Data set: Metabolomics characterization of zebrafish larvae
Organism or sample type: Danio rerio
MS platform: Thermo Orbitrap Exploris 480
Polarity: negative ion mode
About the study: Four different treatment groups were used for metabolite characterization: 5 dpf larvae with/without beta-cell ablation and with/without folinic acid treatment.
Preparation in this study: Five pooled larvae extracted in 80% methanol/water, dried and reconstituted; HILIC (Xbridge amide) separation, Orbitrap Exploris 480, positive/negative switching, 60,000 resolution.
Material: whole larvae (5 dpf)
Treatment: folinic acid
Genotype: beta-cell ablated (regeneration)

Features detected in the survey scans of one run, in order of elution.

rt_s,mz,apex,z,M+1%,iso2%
467,202.012,2.4e5,-,-,-
467,120.032,2.2e5,-,-,-
467,647.767,2.2e5,-,-,-
467,113.036,1.2e5,-,-,-
467,161.057,1.1e5,-,-,-
467,275.094,1.0e5,-,-,-
467,114.020,7.1e4,-,-,-
467,697.257,6.9e4,-,-,-
467,646.763,6.8e4,-,-,-
468,276.098,6.6e5,-,-,-
468,648.268,4.1e5,1,8,-
468,671.271,1.1e5,-,-,-
468,314.112,8.8e4,-,-,-
468,387.200,8.3e4,-,-,-
468,229.023,2.9e5,-,-,-
468,342.120,2.2e5,1,22,-
468,137.054,2.2e5,-,-,-
468,374.075,1.7e5,-,-,-
468,93.021,1.2e5,-,-,-
468,647.265,1.0e5,-,-,-
468,191.031,8.6e4,-,-,-
469,120.032,2.0e5,-,-,-
469,374.114,6.7e4,-,-,-
470,222.062,2.2e5,-,-,-
470,111.009,2.8e5,-,-,-
470,723.299,1.7e5,-,-,-
470,239.077,1.5e5,-,-,-
470,188.068,1.1e5,-,-,-
470,670.277,8.0e4,-,-,-
471,730.800,3.7e5,-,-,-
471,755.307,3.1e5,1,10,-
471,761.813,3.0e5,2,148,-
471,780.791,2.6e5,2,153,-
471,730.298,2.2e5,-,-,-
471,384.099,2.1e5,-,-,-
471,754.806,1.7e5,1,22,-
471,196.895,1.5e5,-,-,-
471,753.806,1.3e5,2,85,-
471,729.796,1.3e5,-,-,-
471,780.290,1.3e5,-,-,-
471,761.312,1.1e5,-,-,-
471,81.368,8.3e4,-,-,-
471,760.810,7.5e4,-,-,-
471,784.325,7.2e4,2,96,-
471,753.304,6.8e4,-,-,-
471,729.294,6.5e4,-,-,-
471,176.944,6.0e4,-,-,-
472,731.301,6.1e5,-,-,-
472,722.797,9.7e4,-,-,-
472,779.788,7.1e4,-,-,-
473,120.032,2.0e5,-,-,-
473,104.043,1.7e5,-,-,-
474,387.114,1.7e5,1,15,-
474,837.340,1.3e5,2,99,-
474,96.976,1.2e5,-,-,-
474,844.345,8.6e4,2,146,-
474,252.924,7.5e4,-,-,-
474,812.828,7.3e4,-,-,-
474,845.850,4.1e5,2,141,-
474,439.086,3.2e5,1,11,-
474,838.842,2.8e5,2,144,-
474,401.130,2.8e5,1,16,-
474,845.348,2.3e5,-,-,-
474,864.326,2.0e5,-,-,-
474,341.109,2.0e5,1,13,-
474,161.046,1.8e5,-,-,-
474,384.115,1.6e5,1,17,-
474,813.330,1.4e5,-,-,-
474,863.824,1.0e5,-,-,-
475,864.827,4.4e5,2,132,-
475,814.334,4.3e5,-,-,-
475,813.832,2.4e5,-,-,-
475,90.706,1.6e5,-,-,-
475,806.834,1.1e5,2,136,-
475,90.650,1.1e5,-,-,-
475,888.296,9.2e4,3,136,-
475,836.837,6.2e4,-,-,-
476,140.986,2.3e5,-,-,-
476,156.997,2.3e5,-,-,-
476,179.038,1.8e5,-,-,-
476,176.949,1.1e5,-,-,-
476,371.194,7.0e4,-,-,-
477,120.032,2.0e5,-,-,-
477,761.757,1.9e5,2,63,-
477,357.178,1.9e5,1,19,-
477,96.976,1.4e5,-,-,-
477,94.981,1.1e5,-,-,-
477,174.954,1.1e5,-,-,-
477,711.233,6.1e4,2,70,-
477,451.126,1.5e5,-,-,-
477,318.169,9.0e4,-,-,-
477,156.001,7.3e4,-,-,-
477,229.094,6.2e4,-,-,-
478,222.062,6.2e5,1,9,-
478,179.056,6.1e5,1,7,-
478,239.077,5.7e5,1,10,-
478,353.149,1.9e5,-,-,-
478,413.170,1.5e5,-,-,-
478,302.147,1.3e5,-,-,-
478,119.017,8.4e4,-,-,-
478,277.033,8.2e4,-,-,-
478,399.155,7.8e4,-,-,-
479,274.141,5.1e5,1,15,-
479,88.004,2.0e5,-,-,-
480,116.929,1.6e5,-,-,-
480,897.869,1.3e5,2,160,-
481,288.169,1.6e5,-,-,-
481,288.131,3.5e5,1,11,-
481,286.189,1.7e5,1,15,-
481,365.051,8.5e4,1,19,-
482,120.032,1.9e5,-,-,-
482,252.039,1.6e5,1,10,-
482,842.783,7.3e4,2,87,-
482,252.988,6.4e4,-,-,-
482,270.003,6.2e4,-,-,-
485,112.986,2.0e5,-,-,-
486,85.004,6.1e5,-,-,-
486,78.959,2.6e5,-,-,-
486,485.161,1.0e5,-,-,-
486,266.088,8.4e4,-,-,-
487,258.182,2.1e5,1,17,-
487,106.041,1.3e5,-,-,-
488,85.004,5.9e5,-,-,-
488,124.002,2.2e5,-,-,-
488,239.115,1.2e5,1,14,-
488,208.119,8.2e4,-,-,-
488,96.976,6.3e4,-,-,-
489,222.135,1.7e5,1,11,-
489,205.119,8.3e4,-,-,-
490,124.002,2.4e5,-,-,-
491,89.024,1.4e5,-,-,-
493,244.093,3.5e5,-,-,-
493,112.986,2.1e5,-,-,-
493,247.093,9.8e4,-,-,-
493,235.076,8.6e4,-,-,-
493,343.074,8.5e4,-,-,-
493,124.002,3.0e5,-,-,-
493,78.959,2.1e5,-,-,-
493,319.037,1.6e5,1,12,-
493,134.895,1.1e5,-,-,-
493,337.001,8.2e4,-,-,-
494,197.102,3.9e5,-,-,-
494,243.042,2.3e5,1,7,-
494,220.088,1.7e5,-,-,-
494,267.079,1.1e5,-,-,-
494,341.019,6.4e4,-,-,-
494,197.109,6.0e4,-,-,-
495,296.083,1.2e5,-,-,-
495,103.015,1.0e5,-,-,-
495,196.099,7.4e4,-,-,-
496,119.035,2.4e5,-,-,-
497,272.173,8.1e4,-,-,-
497,116.929,2.4e5,-,-,-
498,85.004,6.7e5,-,-,-
499,88.004,1.6e5,-,-,-
499,115.040,1.0e5,-,-,-
500,85.004,5.5e5,-,-,-
500,96.976,5.9e4,-,-,-
500,195.906,1.0e5,1,11,-
500,260.136,9.4e4,-,-,-
500,689.295,6.4e4,-,-,-
502,232.130,6.7e4,-,-,-
505,112.986,2.1e5,-,-,-
506,126.965,2.7e5,-,-,-
506,119.035,2.4e5,-,-,-
506,120.032,1.9e5,-,-,-
506,88.004,1.6e5,-,-,-
506,244.167,1.0e5,-,-,-
508,89.024,1.3e5,-,-,-
509,232.979,9.2e4,-,-,-
510,172.958,4.6e5,-,-,-
510,83.025,1.8e5,-,-,-
510,274.152,1.5e5,1,12,-
510,196.994,1.2e5,-,-,-
510,232.925,9.6e4,-,-,-
511,109.986,7.5e4,-,-,-
511,124.002,3.5e5,-,-,-
511,119.035,3.1e5,-,-,-
511,102.020,1.0e5,-,-,-
512,178.973,1.2e5,-,-,-
513,112.986,2.3e5,-,-,-
513,166.984,8.0e4,-,-,-
513,244.142,6.5e4,-,-,-
515,94.981,1.3e5,-,-,-
517,246.146,1.6e5,1,10,-
518,88.004,1.3e5,-,-,-
518,680.290,1.3e5,-,-,-
521,127.001,4.1e5,-,-,-
521,119.035,2.3e5,-,-,-
521,764.326,1.7e5,1,9,-
521,98.025,9.9e4,-,-,-
521,763.824,9.4e4,1,18,-
521,99.006,6.1e4,-,-,-
524,88.004,1.6e5,-,-,-
524,232.130,7.5e4,-,-,-
524,848.362,6.9e4,-,-,-
525,119.035,2.4e5,-,-,-
527,116.929,2.7e5,-,-,-
527,162.893,1.0e5,-,-,-
529,120.032,1.6e5,-,-,-
